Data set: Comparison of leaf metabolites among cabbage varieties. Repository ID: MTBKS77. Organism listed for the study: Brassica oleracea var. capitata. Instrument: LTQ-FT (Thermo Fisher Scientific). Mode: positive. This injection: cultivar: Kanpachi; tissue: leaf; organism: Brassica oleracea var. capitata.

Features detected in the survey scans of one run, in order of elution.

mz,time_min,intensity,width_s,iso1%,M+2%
1101.617,55.60,2.4e4,52,66,-
311.988,55.60,2.4e4,18,23,-
818.396,55.60,2.2e4,6,-,-
265.951,55.60,1.7e4,11,-,-
269.948,55.60,1.4e4,11,-,-
611.276,55.60,1.3e4,6,-,-
818.872,55.60,1.1e4,10,-,-
540.622,55.60,1.0e4,13,-,-
223.496,55.60,1.0e4,11,-,-
812.403,55.60,9.9e3,35,-,-
834.391,55.60,8.3e3,11,-,-
267.945,55.60,8.2e3,26,-,-
812.921,55.60,8.2e3,13,-,-
265.949,55.60,7.9e3,24,-,-
311.005,55.60,7.8e3,11,-,-
380.032,55.65,3.4e4,16,-,-
640.287,55.65,1.4e4,11,63,-
626.345,55.65,1.1e4,29,-,-
625.253,55.65,6.9e3,11,-,-
642.275,55.65,6.9e3,31,-,-
810.326,55.65,6.9e3,14,-,-
1125.614,55.65,6.2e3,62,-,-
1123.053,55.68,9.5e3,13,-,-
1103.635,55.68,7.5e3,24,-,-
810.339,55.71,4.1e4,8,80,-
311.999,55.71,1.8e4,11,-,-
313.992,55.71,1.3e4,26,-,-
310.005,55.71,1.2e4,10,-,-
610.241,55.71,1.1e4,19,-,-
1361.715,55.71,8.9e3,16,-,-
810.302,55.71,6.7e3,19,-,-
1218.522,55.71,6.5e3,27,-,-
1115.525,55.71,6.3e3,16,-,-
1101.557,55.71,5.7e3,39,-,-
265.956,55.73,6.9e3,27,-,-
1125.726,55.73,5.5e3,19,-,-
834.867,55.73,2.8e3,8,-,-
308.977,55.81,8.7e3,26,-,-
829.391,55.84,1.1e4,16,-,-
311.983,55.84,3.6e3,11,-,-
